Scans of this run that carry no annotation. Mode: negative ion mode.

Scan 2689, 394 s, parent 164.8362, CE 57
147.0456:1 164.8363:100

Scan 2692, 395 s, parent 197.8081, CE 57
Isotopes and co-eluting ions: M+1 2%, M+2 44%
160.8422:38 162.8392:100 197.8082:88

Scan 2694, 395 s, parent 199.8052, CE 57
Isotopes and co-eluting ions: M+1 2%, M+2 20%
162.8393:89 164.8362:80 199.8052:100

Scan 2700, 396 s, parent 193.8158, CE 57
158.8468:100 193.8157:63

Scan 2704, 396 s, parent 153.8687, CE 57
118.8997:5 153.8687:100

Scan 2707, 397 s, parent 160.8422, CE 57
125.8733:1 157.8632:1 160.8422:100

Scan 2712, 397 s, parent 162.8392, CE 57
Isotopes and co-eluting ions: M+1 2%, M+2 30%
116.9286:1 162.8393:100

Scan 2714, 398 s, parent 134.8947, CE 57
99.9259:25 100.9260:1 134.8948:100

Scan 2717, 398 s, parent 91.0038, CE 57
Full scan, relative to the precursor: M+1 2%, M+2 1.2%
60.0322:89 61.5732:100

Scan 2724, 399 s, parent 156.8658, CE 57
56.0256:1 104.9130:1 119.8999:2 120.8969:2 121.8968:2 156.8658:100

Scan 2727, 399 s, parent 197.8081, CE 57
160.8423:37 162.8392:100 197.8082:54

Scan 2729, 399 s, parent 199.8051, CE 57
162.8393:75 164.8362:70 199.8052:100

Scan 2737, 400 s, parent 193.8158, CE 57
158.8468:100 193.8156:48

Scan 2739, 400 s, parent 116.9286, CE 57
73.0295:43 99.0088:5 99.9259:73 100.9259:3 116.9286:100

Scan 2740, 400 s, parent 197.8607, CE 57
160.8423:38 162.8392:100

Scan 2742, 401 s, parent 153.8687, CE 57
118.8995:3 153.8687:100

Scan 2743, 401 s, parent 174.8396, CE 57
174.7921:1 174.8397:100 174.8767:2

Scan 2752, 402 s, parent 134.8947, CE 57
99.9259:18 100.9257:1 134.8948:100

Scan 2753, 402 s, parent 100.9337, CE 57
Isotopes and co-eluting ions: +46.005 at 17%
52.4922:100 55.2885:94 60.9496:100

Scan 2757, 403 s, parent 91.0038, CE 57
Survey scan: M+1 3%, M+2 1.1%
63.2529:90 77.7148:100

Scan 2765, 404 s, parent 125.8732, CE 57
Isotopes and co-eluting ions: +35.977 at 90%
52.4814:21 59.1372:27 89.7367:23 122.8941:36 125.8732:100

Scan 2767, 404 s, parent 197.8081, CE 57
160.8422:37 162.8392:100 197.8082:85

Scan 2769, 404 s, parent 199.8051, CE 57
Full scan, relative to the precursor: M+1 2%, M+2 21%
162.8392:66 164.8362:61 199.8052:100

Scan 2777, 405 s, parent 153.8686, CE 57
118.8997:5 153.8687:100

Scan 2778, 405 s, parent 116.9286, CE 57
73.0296:20 99.0091:2 99.9259:76 100.9260:4 116.9286:100

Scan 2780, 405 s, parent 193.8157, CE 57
158.8468:100 193.8157:52

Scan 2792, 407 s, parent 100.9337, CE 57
99.9259:100 99.9472:1 100.9259:4 100.9336:3

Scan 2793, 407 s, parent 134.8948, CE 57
99.9259:21 100.9258:1 134.8948:100

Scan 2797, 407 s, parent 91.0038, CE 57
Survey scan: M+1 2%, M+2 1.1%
66.4517:92 85.5243:100

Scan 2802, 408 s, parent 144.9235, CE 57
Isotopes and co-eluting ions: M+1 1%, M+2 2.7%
67.1820:3 68.3299:4 91.5588:4 99.9259:16 115.9208:100 118.9067:3 119.5385:4

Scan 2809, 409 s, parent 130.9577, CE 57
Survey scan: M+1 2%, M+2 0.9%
53.2992:96 56.2474:100 68.7535:95

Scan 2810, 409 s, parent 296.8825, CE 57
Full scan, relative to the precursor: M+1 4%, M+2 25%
85.2239:2 86.6987:3 128.9597:100 152.3834:3 169.6934:2

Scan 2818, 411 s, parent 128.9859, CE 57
75.9929:87 79.3004:95 82.6208:100 95.1980:81 108.1877:92

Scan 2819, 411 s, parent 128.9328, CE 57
67.3746:89 70.9849:96 83.8967:84 96.4419:83 109.6525:99 127.1498:100

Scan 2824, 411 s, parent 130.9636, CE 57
70.4326:100 100.9965:96

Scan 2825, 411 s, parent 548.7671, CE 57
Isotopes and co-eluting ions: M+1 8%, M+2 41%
128.9596:100 197.2030:3 212.9220:17 296.8811:23 297.7368:3

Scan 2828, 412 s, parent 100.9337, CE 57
99.9045:2 99.9259:100 100.9260:3 100.9334:1

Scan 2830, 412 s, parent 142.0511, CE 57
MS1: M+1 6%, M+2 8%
53.4050:37 73.1112:42 102.1983:38 103.0636:41 104.2179:38 142.0510:100

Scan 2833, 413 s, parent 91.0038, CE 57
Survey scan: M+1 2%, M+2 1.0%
53.3777:93 60.7788:100 82.2792:87

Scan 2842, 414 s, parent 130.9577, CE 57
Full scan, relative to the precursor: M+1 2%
65.5119:78 85.0663:91 111.8838:89 124.9312:100

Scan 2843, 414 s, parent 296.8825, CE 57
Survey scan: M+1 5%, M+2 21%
57.2982:2 57.4425:2 63.5105:2 111.7330:3 128.9597:100 137.2700:2 181.2592:2 259.8324:3 267.7152:3

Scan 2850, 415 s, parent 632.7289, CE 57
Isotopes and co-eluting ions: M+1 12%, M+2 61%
51.9449:6 107.8437:7 119.9072:8 128.9598:100 212.9215:22 296.8821:35

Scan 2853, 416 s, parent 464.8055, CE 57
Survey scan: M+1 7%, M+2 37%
79.9517:3 104.9070:4 128.9596:100 212.9205:8 284.1671:3 442.1748:3

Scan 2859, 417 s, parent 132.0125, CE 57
50.3992:42 53.4956:40 69.1283:47 85.8859:43 98.3018:40 109.9198:44 115.9204:100 121.4346:39

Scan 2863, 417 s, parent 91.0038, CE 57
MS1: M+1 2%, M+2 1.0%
53.0580:82 58.4062:100 59.6578:86 79.7348:98

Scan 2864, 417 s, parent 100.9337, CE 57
99.9043:1 99.9259:100 100.9260:5 100.9337:1

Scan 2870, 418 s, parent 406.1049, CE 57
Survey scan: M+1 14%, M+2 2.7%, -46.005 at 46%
55.0142:9 87.9253:23 90.0301:10 103.9203:100 104.9283:14 107.9513:18 123.9465:82 151.9413:12 209.8675:8 217.0041:15 242.9836:9

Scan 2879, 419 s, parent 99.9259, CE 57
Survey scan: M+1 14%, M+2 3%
99.9051:2 99.9259:100

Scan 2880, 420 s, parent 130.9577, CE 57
51.5472:79 107.3885:100

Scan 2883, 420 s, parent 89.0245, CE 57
71.9596:16 89.0244:100

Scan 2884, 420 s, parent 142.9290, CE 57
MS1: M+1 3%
97.9319:26 113.9260:100

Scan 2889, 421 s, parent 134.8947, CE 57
96.5117:2 99.9261:16 110.4158:2 134.8947:100

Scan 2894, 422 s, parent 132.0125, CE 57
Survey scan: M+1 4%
73.3402:36 74.3503:33 75.1884:25 110.1396:33 115.9208:100

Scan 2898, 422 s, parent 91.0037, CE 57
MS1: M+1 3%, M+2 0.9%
50.3557:84 52.5578:96 62.4113:99 66.4234:100

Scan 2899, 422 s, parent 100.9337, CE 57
99.9259:100 99.9463:2 100.9259:4 100.9336:2

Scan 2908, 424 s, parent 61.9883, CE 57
61.9883:100

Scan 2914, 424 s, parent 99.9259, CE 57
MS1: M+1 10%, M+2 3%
99.9259:100

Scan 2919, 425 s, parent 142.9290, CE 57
59.4397:11 65.5911:10 82.3199:10 97.9313:13 99.9250:13 103.3657:12 113.9264:100 135.2263:11

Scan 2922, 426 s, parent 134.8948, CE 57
99.9259:20 100.9256:1 106.8961:1 134.8948:100

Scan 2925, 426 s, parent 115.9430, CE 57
72.0456:4 73.0296:7 98.0250:7 99.9259:100

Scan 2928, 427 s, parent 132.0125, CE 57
83.9934:21 97.9315:36 99.9258:22 115.9208:100

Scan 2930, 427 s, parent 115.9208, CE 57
72.0455:6 73.0293:5 97.8855:5 99.9259:100 115.9209:35

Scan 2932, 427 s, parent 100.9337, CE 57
99.9033:1 99.9259:100 100.9260:4 100.9337:6

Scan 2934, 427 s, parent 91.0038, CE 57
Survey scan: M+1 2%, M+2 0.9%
72.3053:98 76.4963:87 81.6495:84 81.9418:100 83.9926:93

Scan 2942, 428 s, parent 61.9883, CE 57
61.9883:100

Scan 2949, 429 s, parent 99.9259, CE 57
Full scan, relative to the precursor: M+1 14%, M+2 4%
99.9259:100 99.9496:1

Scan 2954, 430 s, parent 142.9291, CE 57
96.9931:6 97.0393:7 97.0842:7 97.9315:14 99.9261:20 112.9385:7 113.9262:100

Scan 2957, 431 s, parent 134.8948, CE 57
99.9259:22 100.9261:1 134.8949:100

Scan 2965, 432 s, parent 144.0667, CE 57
99.9259:15 115.9208:100 116.9287:4

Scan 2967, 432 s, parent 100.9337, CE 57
99.9026:1 99.9259:100 100.9259:4 100.9337:5

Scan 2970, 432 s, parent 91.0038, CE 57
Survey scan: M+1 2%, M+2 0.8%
51.9775:75 55.9054:87 56.9269:86 67.9672:100 69.9972:84 86.0701:66 86.8726:84 86.9911:88

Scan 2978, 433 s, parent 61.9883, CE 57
61.9883:100

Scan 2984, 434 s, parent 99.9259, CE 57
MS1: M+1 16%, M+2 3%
99.9047:1 99.9259:100

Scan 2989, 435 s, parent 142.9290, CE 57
57.9980:8 76.0214:8 97.9309:19 99.9257:24 113.9262:100

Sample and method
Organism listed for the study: Eggerthella lenta
Acquired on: Thermo Q Exactive HF hybrid Orbitrap
This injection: time: 44; material: Bacterial culture supernatant; chromatography: HILIC; ACQUITY UPLC BEH Amide (150 x 2.1mm,1.7um); strain: 2243; sample: R_2243_TP3i_1; time point: TP3
Title: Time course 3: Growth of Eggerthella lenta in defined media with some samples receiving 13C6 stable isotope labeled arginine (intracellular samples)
